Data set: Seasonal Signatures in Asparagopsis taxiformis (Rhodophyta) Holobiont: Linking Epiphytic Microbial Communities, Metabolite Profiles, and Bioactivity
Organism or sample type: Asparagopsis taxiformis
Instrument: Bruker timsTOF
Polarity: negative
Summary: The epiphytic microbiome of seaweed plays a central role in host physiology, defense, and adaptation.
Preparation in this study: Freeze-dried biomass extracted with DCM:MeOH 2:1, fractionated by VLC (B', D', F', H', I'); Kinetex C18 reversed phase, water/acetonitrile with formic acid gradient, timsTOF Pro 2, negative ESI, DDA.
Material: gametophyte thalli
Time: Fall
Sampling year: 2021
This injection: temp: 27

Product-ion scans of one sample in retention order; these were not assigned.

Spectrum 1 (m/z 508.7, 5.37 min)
m/z 126.9,100.0%  333.8,54.7%  508.7,29.2%

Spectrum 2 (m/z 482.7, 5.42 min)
m/z 126.9,100.0%

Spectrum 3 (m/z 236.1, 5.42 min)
m/z 126.9,100.0%  177.1,65.1%

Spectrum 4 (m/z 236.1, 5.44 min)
m/z 192.1,100.0%  126.9,90.2%

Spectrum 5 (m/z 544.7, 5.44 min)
m/z 126.9,100.0%

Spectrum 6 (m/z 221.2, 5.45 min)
m/z 221.2,100.0%

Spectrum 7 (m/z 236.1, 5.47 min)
m/z 177.1,100.0%  192.1,85.3%  126.9,40.4%  218.1,32.1%

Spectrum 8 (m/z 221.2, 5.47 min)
m/z 221.2,100.0%  220.1,36.8%

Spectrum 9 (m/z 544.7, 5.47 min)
m/z 126.9,100.0%

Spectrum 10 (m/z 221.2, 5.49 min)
m/z 221.2,100.0%  220.1,42.3%

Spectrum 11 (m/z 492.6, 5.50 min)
m/z 126.9,100.0%  252.8,85.2%  202.9,55.4%

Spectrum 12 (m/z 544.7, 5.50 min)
m/z 126.9,100.0%  126.9,26.1%
